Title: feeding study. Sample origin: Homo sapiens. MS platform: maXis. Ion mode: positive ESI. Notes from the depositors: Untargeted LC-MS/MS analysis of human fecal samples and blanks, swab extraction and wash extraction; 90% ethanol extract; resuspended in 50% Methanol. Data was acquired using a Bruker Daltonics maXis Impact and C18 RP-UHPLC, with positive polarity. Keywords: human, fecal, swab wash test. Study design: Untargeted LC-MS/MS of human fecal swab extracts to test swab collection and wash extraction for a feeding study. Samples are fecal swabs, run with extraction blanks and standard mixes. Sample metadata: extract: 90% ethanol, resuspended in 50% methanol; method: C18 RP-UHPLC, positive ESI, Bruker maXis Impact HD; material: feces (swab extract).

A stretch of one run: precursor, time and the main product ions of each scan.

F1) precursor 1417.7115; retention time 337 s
339.2574 5%
357.2677 100%
358.2711 26%
359.2743 3%
375.2771 21%
376.2809 6%
473.2421 3%
749.5483 4%
750.5509 2%
767.5575 7%
768.5587 4%
785.5662 2%
847.5091 5%
848.5132 2%
865.5212 5%
866.5224 3%

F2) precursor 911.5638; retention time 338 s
87.0418 14%
89.0570 46%
102.0644 25%
113.0559 7%
117.0870 8%
124.0764 28%
129.0867 7%
131.0658 9%
133.0817 100%
144.0722 17%
146.0894 19%
155.0937 10%
166.0847 17%
168.1015 10%
175.0911 9%
177.1063 53%
188.0973 16%
210.1100 10%
221.1315 15%
232.1227 7%
254.1333 6%
349.2777 9%
357.2676 19%
367.2886 15%
385.2985 100%
386.3014 29%
403.3073 69%
404.3112 18%

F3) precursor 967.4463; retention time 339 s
89.0562 6%
102.0633 3%
124.0748 2%
133.0804 15%
144.0712 3%
146.0882 2%
166.0836 3%
177.1040 7%
357.2641 7%
358.2679 3%
397.2552 100%
398.2588 27%
399.2615 5%
415.2639 3%

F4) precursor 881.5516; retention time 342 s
80.0554 4%
87.0452 4%
89.0604 18%
102.0684 7%
113.0605 3%
124.0813 7%
133.0877 26%
144.0780 4%
146.0961 4%
155.1016 6%
166.0921 3%
177.1139 11%
188.1054 3%
245.1556 3%
337.2554 4%
339.2698 6%
340.2743 3%
355.2670 100%
356.2701 28%
357.2822 76%
358.2869 21%
373.2768 85%
374.2809 20%
375.2872 5%
391.2888 6%
399.3317 4%
475.3429 6%
878.5093 4%

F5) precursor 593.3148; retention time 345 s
124.0724 7%
133.0821 2%
180.0965 100%
181.0999 12%
303.1611 53%
304.1642 10%
343.1552 15%
344.1616 11%
345.1655 2%
468.2346 10%
469.2383 3%

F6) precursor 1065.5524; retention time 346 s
180.0968 12%
303.1615 100%
304.1640 17%
305.1668 3%
468.2348 17%
469.2394 5%
593.3152 32%
594.3173 12%
595.3197 3%
615.2975 5%

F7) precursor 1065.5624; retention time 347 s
180.0983 16%
181.1017 2%
303.1644 100%
304.1674 19%
305.1760 4%
468.2391 17%
469.2450 4%
470.2505 2%
593.3199 23%
594.3235 9%
595.3342 5%
596.3386 2%
615.3049 4%

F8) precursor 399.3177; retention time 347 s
107.0836 18%
109.0992 14%
119.0845 9%
121.0987 19%
123.0393 9%
123.1119 9%
133.0967 18%
135.1141 11%
145.0993 16%
147.1134 17%
149.1294 19%
159.1131 34%
161.1266 13%
173.1298 23%
185.1291 10%
187.1423 15%
189.1608 11%
195.1360 12%
199.1463 12%
201.1581 10%
209.0756 10%
213.1573 10%
215.1761 9%
227.1755 14%
253.1872 11%
283.2373 9%
381.3082 28%
397.2631 100%

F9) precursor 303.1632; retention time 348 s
95.0828 3%
105.0679 3%
115.0739 3%
120.0774 6%
121.0840 5%
123.0787 5%
124.0733 18%
129.0661 2%
134.0939 5%
136.1106 2%
138.0893 10%
139.0900 3%
145.0946 2%
161.1280 2%
165.0893 3%
175.1078 2%
180.0979 100%
181.1049 7%
254.1449 3%
301.1299 2%
303.1646 2%

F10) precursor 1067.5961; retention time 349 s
133.0849 4%
177.1110 2%
180.1016 15%
303.1697 100%
304.1726 18%
305.1795 4%
313.1525 5%
325.1508 2%
468.2480 16%
469.2498 5%
593.3307 28%
594.3323 10%
595.3404 4%
615.3134 26%
616.3175 10%
617.3254 5%

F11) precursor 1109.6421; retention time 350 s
180.1015 12%
303.1695 100%
304.1728 18%
305.1798 3%
468.2487 15%
469.2512 4%
593.3305 28%
594.3339 12%
595.3390 4%
615.3147 5%
616.3162 3%

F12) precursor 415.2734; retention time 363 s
95.0838 40%
107.0833 62%
109.0992 62%
121.0994 36%
133.0989 48%
135.1134 35%
145.0983 72%
147.1140 78%
149.1291 45%
159.1140 68%
161.1298 65%
169.0969 36%
173.1283 50%
175.1451 32%
197.1280 31%
199.1442 36%
201.1598 40%
209.1288 41%
211.1448 100%
213.1601 34%
215.1743 33%
251.1736 52%
253.1893 47%
255.2049 53%
357.2714 70%
363.2972 31%
381.3090 91%
415.2733 38%

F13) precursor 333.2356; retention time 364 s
97.0621 4%
108.0849 3%
109.0628 7%
113.0573 3%
115.0717 3%
119.0792 3%
121.0991 9%
123.0781 3%
127.0404 3%
131.0786 3%
137.0950 4%
139.0061 4%
147.1140 3%
149.0927 100%
150.0956 11%
157.0127 3%
175.0240 3%
175.1080 4%
189.0366 4%
189.0845 3%
189.1265 3%
191.0984 3%
201.1239 3%
203.1080 3%
206.1490 3%
259.1194 3%

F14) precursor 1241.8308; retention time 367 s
309.2539 6%
337.2495 3%
355.2600 16%
356.2625 7%
357.2739 21%
358.2783 7%
373.2694 56%
374.2721 15%
375.2823 11%
376.2858 2%
391.2793 100%
392.2827 32%
393.2866 5%

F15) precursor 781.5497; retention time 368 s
145.0995 4%
215.1764 4%
245.1512 3%
309.2539 60%
310.2570 17%
319.2388 3%
327.2646 3%
337.2483 23%
338.2527 5%
355.2586 88%
356.2622 24%
357.2701 4%
373.2687 100%
374.2727 27%
375.2742 4%
391.2793 40%
392.2815 11%

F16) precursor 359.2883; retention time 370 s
81.0689 30%
93.0688 30%
95.0840 71%
105.0677 25%
107.0837 56%
109.0993 65%
119.0836 44%
121.0993 80%
133.0985 60%
135.1151 100%
145.0981 34%
147.1141 56%
149.1307 81%
159.1143 34%
161.1297 46%
163.1095 20%
163.1456 39%
175.1452 35%
177.1254 29%
177.1608 20%
181.1183 21%
189.1604 27%
195.1342 28%
201.1608 32%
215.1743 37%
261.1797 25%
357.2724 54%
359.2906 23%

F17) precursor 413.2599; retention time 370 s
81.0688 6%
95.0834 8%
105.0676 7%
107.0843 10%
109.1000 10%
119.0834 10%
121.0980 7%
123.0777 6%
133.0979 12%
135.1160 6%
145.0988 7%
147.1149 14%
149.1306 6%
157.1002 7%
159.1137 7%
161.1308 10%
173.1300 8%
175.1452 6%
185.1325 5%
199.1436 6%
213.1615 8%
215.1743 6%
241.1908 6%
253.1918 7%
357.2761 6%
381.3093 15%
411.2453 21%
413.2593 100%

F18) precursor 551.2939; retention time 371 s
95.0846 2%
121.0992 4%
123.1154 2%
135.1141 5%
147.1159 2%
149.0937 5%
161.1306 4%
163.1460 2%
173.1296 3%
175.1445 5%
177.1612 4%
189.1612 13%
217.1540 7%
235.1668 7%
245.1850 2%
263.1600 8%
271.2018 2%
315.1208 3%
317.2052 13%
318.2073 3%
407.3228 4%
412.1788 13%
413.1830 3%
453.3282 12%
454.3322 4%
471.3382 7%
505.2928 2%
551.2943 100%

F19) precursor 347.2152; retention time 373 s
95.0832 7%
107.0844 7%
119.0835 6%
121.0992 7%
135.0768 7%
135.1146 6%
137.0940 8%
147.1146 8%
149.0933 15%
151.0723 8%
157.0984 6%
159.1145 7%
165.0883 100%
166.0898 8%
173.0936 6%
175.1076 13%
177.0882 22%
177.1227 6%
188.0809 6%
189.0873 12%
191.1031 19%
199.1088 6%
203.1032 51%
205.1194 16%
217.1190 15%
231.1335 9%
311.1934 6%
329.2070 13%

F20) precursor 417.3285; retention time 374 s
91.0527 6%
95.0837 5%
105.0679 5%
107.0839 15%
109.0988 7%
119.0833 100%
120.0870 9%
121.0973 7%
133.0990 7%
135.0776 19%
135.1147 8%
145.0976 7%
147.1136 6%
149.0936 16%
149.1301 6%
157.0983 5%
159.1136 9%
161.1304 7%
175.1452 6%
199.1442 10%
201.1605 4%
211.1445 7%
213.1609 5%
251.1758 6%
255.2053 6%
269.1837 6%
363.2989 7%
381.3076 11%

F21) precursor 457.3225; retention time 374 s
81.0676 2%
85.0265 3%
95.0843 5%
97.0636 3%
105.0679 3%
121.0978 2%
123.0390 4%
123.0800 5%
125.0927 2%
133.0971 2%
137.0555 3%
137.0946 6%
139.0734 2%
147.1137 3%
149.0933 6%
149.1309 3%
151.0713 3%
153.0879 2%
165.0879 100%
166.0914 16%
175.1090 3%
181.0808 3%
189.1250 3%
205.1193 4%
209.0763 3%
267.1144 3%
413.2588 8%
457.3194 17%

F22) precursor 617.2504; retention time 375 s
123.0413 11%
133.0816 12%
180.0978 10%
181.0795 11%
197.0755 16%
392.1524 18%
393.1584 10%
393.9621 19%
405.1627 10%
413.9669 11%
419.1516 18%
420.1509 17%
431.1894 15%
433.1542 13%
434.1685 10%
437.1628 24%
438.1603 37%
439.1630 9%
450.1562 23%
451.1646 100%
452.1720 51%
475.9807 13%
477.9813 26%
488.1736 9%
502.1881 16%
539.9960 68%
558.0090 14%
617.2482 70%

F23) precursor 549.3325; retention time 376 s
95.0843 3%
123.0391 2%
123.0784 3%
124.0732 11%
134.0949 3%
136.1094 60%
137.1137 4%
164.0684 6%
175.1427 2%
180.0986 100%
181.1024 13%
189.1606 2%
235.1649 4%
251.1210 2%
257.1594 3%
259.1752 41%
260.1780 8%
299.1703 28%
300.1774 26%
301.1783 5%
303.1644 47%
304.1684 8%
317.2035 3%
424.2517 11%
425.2520 5%
453.3291 5%
471.3334 3%
547.3632 4%

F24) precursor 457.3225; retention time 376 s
95.0847 8%
107.0834 4%
115.0741 4%
123.0407 9%
123.0774 7%
123.1138 5%
131.0826 5%
135.0773 5%
137.0554 8%
137.0943 8%
139.0702 5%
149.0925 19%
163.1454 5%
165.0493 5%
165.0881 100%
166.0921 9%
175.1076 5%
177.0883 4%
181.0804 11%
189.1227 6%
195.0993 4%
197.0770 6%
205.1172 5%
251.1194 5%
413.2582 14%
414.2591 8%
441.2919 7%
455.3085 7%

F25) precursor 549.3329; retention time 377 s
99.0434 3%
109.0993 2%
123.0396 2%
123.0777 4%
124.0740 10%
133.0865 2%
136.1096 53%
137.1127 7%
164.0675 4%
180.0983 100%
181.1007 11%
189.1616 3%
195.0984 3%
209.1129 2%
257.1620 2%
259.1758 31%
260.1774 8%
263.1586 2%
299.1699 26%
300.1769 17%
301.1826 3%
303.1652 37%
304.1679 9%
317.2040 3%
424.2496 11%
425.2518 4%
547.3311 3%
547.3715 4%

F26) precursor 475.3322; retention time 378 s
81.0676 3%
97.0621 3%
99.0394 2%
107.0828 4%
109.0980 7%
119.0832 3%
121.0977 4%
123.0389 4%
123.0789 2%
123.1163 4%
137.0937 5%
137.1283 3%
149.0948 12%
159.1131 4%
161.1284 3%
165.0490 3%
165.0879 100%
166.0905 10%
173.1308 2%
175.1105 3%
177.0873 3%
179.1005 3%
181.0802 3%
189.1232 3%
205.1176 6%
209.0746 2%
473.2838 3%
473.3115 4%

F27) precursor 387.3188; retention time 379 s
81.0685 34%
93.0670 36%
95.0836 49%
105.0673 50%
107.0834 54%
109.0991 65%
121.0988 38%
123.0770 34%
133.0974 58%
135.1137 58%
145.0985 100%
147.1138 97%
149.1305 71%
159.1136 48%
161.1305 53%
171.1133 27%
173.1290 35%
175.1458 37%
199.1439 30%
201.1608 39%
213.1597 33%
215.1754 53%
241.1919 28%
243.2090 29%
298.2669 39%
309.2515 55%
369.3099 27%
387.3199 40%

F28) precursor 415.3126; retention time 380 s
95.0848 14%
105.0688 15%
107.0845 14%
109.0992 15%
119.0834 42%
121.0992 26%
123.1143 15%
135.0794 11%
135.1137 21%
145.0980 19%
147.1140 26%
149.0925 100%
149.1312 18%
157.0952 11%
159.1142 29%
161.1305 13%
165.0872 12%
171.1149 15%
173.1254 11%
175.1448 11%
187.1458 16%
189.1599 11%
197.1285 11%
209.0731 17%
215.1793 11%
225.1606 13%
381.3086 16%
413.2640 19%

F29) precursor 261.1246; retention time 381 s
81.0676 9%
84.9576 6%
93.0630 6%
97.0609 8%
101.0550 8%
105.0691 7%
107.0845 7%
109.0632 7%
121.0644 9%
123.0783 9%
124.0837 5%
133.0995 8%
137.0934 7%
149.0686 6%
149.0946 6%
157.0997 6%
169.0861 6%
177.1260 5%
184.1163 5%
187.1064 6%
214.1443 13%
220.1440 8%
223.1483 6%
259.1123 11%
261.1265 100%

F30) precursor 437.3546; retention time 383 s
95.0845 27%
107.0837 16%
109.0991 29%
121.0992 32%
123.1131 16%
133.0988 25%
135.1143 27%
145.0978 17%
147.1139 35%
149.1293 29%
159.1140 24%
161.1300 43%
163.1453 25%
175.1453 21%
187.1446 17%
189.1606 17%
201.1606 31%
203.1749 21%
213.1605 16%
215.1747 21%
241.1914 19%
255.2074 48%
256.2088 14%
257.2225 18%
283.2375 28%
365.3138 13%
383.3236 100%
384.3261 25%
